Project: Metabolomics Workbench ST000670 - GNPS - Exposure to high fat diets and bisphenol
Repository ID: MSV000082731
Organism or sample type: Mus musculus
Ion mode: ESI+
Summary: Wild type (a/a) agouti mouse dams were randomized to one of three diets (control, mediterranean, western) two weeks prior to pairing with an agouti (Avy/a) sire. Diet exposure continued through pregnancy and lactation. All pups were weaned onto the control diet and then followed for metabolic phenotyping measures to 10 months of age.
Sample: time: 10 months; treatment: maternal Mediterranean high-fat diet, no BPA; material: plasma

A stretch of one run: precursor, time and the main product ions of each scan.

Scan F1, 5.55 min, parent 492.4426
102.1275	10
165.0880	7
191.1049	4
289.1794	6
363.1658	7
391.2841	12
419.2381	6
429.3721	100
436.3434	6
447.3434	31
447.3808	16
475.2979	10
478.3849	18
492.4416	76

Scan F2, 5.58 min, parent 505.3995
59.0618	100
505.4001	48

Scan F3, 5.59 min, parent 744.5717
184.0720	37
310.3077	4
721.5814	100
744.5737	16

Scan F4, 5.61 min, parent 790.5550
593.4558	21
601.5190	17
717.4462	18
776.5189	100

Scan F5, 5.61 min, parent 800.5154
184.0731	14
219.1731	7
593.4501	8
601.5195	31
617.4553	12
717.4486	9
732.5443	6
741.4483	10
754.5377	4
776.5189	42
776.5726	3
777.5087	2
780.5602	4
790.4985	3
790.5416	8
790.5767	7
790.6295	5
800.5199	100

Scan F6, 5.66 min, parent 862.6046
184.0732	14
804.5541	90
829.5826	100
862.6046	20

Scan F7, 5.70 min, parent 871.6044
184.0740	36
854.5695	100
871.6163	16

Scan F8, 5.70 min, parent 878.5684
184.0725	6
536.5056	1
601.5192	5
693.4809	1
694.4926	1
695.4934	5
818.4846	1
819.4860	5
854.5657	14
860.6103	1
861.5553	1
871.6154	11
871.6850	2
878.5628	100

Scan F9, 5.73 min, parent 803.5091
219.1744	100
220.1777	62
221.1803	14
620.4719	6
744.4637	6
786.5316	21

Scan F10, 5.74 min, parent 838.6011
184.0727	15
780.5537	100
806.5624	8
822.4821	16
822.5621	11
838.6049	27

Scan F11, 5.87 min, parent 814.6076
184.0727	23
577.5193	21
756.5535	100
766.5413	7
780.5539	6
781.5554	6
806.5710	8
814.5996	34

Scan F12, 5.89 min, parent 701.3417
184.0733	7
341.3057	11
627.5363	100

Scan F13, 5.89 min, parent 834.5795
184.0724	16
185.0760	4
186.0765	4
187.0785	1
341.3043	1
627.5358	14
701.5580	8
834.5851	100

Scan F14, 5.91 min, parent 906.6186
341.3041	6
627.5347	44
628.5381	31
629.5417	100
889.5710	21

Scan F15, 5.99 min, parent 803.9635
184.0727	100
185.0759	5
599.5021	8
621.4839	42
745.4755	51
768.5533	59
782.5694	61
783.5717	79
784.5745	26

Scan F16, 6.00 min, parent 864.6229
184.0726	13
804.5512	11
806.5704	100
864.6218	19

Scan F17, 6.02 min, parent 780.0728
184.0733	100
744.5547	51

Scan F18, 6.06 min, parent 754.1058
184.0729	73
565.5198	14
571.4706	6
613.5193	6
695.4625	10
729.5899	100

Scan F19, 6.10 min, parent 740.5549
184.0730	14
369.3513	12
599.5044	57
740.5494	100

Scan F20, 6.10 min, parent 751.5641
184.0727	13
599.5042	73
692.5033	5
740.5453	100
751.5724	23

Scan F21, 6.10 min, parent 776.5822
184.0724	29
568.5080	11
599.5034	68
635.4990	5
692.4949	22
740.5428	100
751.5708	70
776.5777	99

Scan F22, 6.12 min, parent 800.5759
184.0731	21
794.5693	100
800.5837	16

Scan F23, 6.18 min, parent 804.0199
184.0728	73
185.0748	7
547.3964	4
557.4941	5
621.4859	23
681.4722	100
698.4987	51
745.4782	21
758.5631	5
782.5709	59
783.5726	81
784.5765	29

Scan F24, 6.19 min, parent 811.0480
184.0729	100
185.0757	34
186.0769	22

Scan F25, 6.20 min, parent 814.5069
184.0727	17
806.5674	100
810.5859	26
811.5927	15
812.5943	44

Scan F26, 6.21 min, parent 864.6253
184.0727	13
806.5695	100
810.5875	5
812.5955	9
814.5702	8
864.6188	14

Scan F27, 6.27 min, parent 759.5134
124.9996	7
184.0726	100
184.9597	7
185.0749	30
757.1415	16

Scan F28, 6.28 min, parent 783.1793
125.0002	7
184.0736	100
184.9610	5
185.0759	20
781.0670	9

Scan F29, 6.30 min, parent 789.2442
184.0728	17
185.0759	6
186.0760	5
785.5799	100
786.5826	44

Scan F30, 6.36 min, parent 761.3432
184.0736	100
185.0763	36
186.0776	24
759.1403	4

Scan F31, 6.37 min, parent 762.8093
184.0730	100
185.0760	45
186.0774	45
187.0801	10
760.1426	4
760.5745	6

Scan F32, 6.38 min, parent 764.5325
579.5345	52
623.5040	94
762.5814	25
764.5276	100

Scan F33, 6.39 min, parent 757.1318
184.0733	100
185.0745	8

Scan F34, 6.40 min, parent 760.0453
124.9999	5
184.0735	100
185.0763	28
186.0778	5

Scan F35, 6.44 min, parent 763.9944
313.2735	13
579.5352	25
599.5039	100
623.5046	14
740.5213	47

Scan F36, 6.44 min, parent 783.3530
184.0738	100
185.0765	20
781.0652	6

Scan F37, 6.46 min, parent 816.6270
184.0731	34
649.5187	26
675.5348	5
758.5688	41
784.5892	4
790.5737	100
808.5850	34

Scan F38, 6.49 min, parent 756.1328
184.0731	46
746.5700	100

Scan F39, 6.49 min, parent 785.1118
86.0974	4
124.9999	10
184.0728	100
184.9602	6
185.0750	19
782.0688	5
783.0718	8

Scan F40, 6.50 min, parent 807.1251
184.0733	100
185.0760	9
623.5007	5
624.5042	7
747.4931	5
748.4978	8
784.5843	9
785.5873	17

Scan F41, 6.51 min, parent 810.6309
184.0735	100
185.0764	35
186.0778	13
807.5731	5
807.9966	9

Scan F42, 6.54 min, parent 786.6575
184.0735	100
185.0764	37
186.0779	15
782.5689	5
784.0723	8

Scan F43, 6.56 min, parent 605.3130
117.0092	10
403.2417	2
403.2630	3
575.3068	31
605.3148	100

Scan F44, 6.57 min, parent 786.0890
184.0739	100
185.0768	20
186.0780	4
772.5876	10

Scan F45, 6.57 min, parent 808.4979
124.9999	9
184.0727	100
184.8583	9
184.9588	8
185.0648	9
185.1668	7
496.3395	7
805.9978	29

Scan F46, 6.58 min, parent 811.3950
184.0735	100
185.0763	24
186.0778	9
808.5856	8
808.9990	6

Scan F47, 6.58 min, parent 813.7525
184.0731	86
185.0759	26
186.0774	14
811.6017	100

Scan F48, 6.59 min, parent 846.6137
184.0729	17
647.5005	16
771.4933	20
830.5658	100
846.6017	91

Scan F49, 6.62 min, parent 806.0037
184.0734	100
623.5013	5
747.4937	6
784.5861	19
785.5894	15
786.5931	5
792.5921	88

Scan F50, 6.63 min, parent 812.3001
184.0740	100
185.0766	21
186.0780	8
807.5755	10
808.5887	8

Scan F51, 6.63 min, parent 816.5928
184.0735	40
185.0769	6
758.5751	6
808.5854	25
811.6057	11
812.6092	100
816.5950	56

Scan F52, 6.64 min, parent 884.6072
184.0727	28
675.5342	2
758.5734	6
797.5900	2
808.5896	24
811.6010	2
812.6073	16
816.5933	47
884.6188	100

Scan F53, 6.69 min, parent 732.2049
184.0731	100
185.0758	6

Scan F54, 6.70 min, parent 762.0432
124.9999	6
184.0735	100
185.0762	30
186.0777	5
759.1497	4

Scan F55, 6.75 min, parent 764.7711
184.0735	100
185.0767	44
186.0777	44
187.0813	9
579.5349	12
762.6002	4

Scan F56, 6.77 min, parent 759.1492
184.0735	100
185.0757	7

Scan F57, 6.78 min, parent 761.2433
86.0982	5
125.0004	10
184.0737	100
184.9603	6
185.0755	22
759.1549	13

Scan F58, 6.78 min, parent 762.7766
125.0005	4
184.0740	100
185.0767	42
186.0785	21
760.1547	8

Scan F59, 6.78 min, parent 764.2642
184.0739	100
185.0771	38
186.0779	23
579.5366	4
762.5938	66

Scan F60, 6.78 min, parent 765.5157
184.0733	65
185.0764	27
186.0777	30
187.0805	10
579.5363	9
580.5356	5
762.1487	7
762.5943	26
763.5942	100
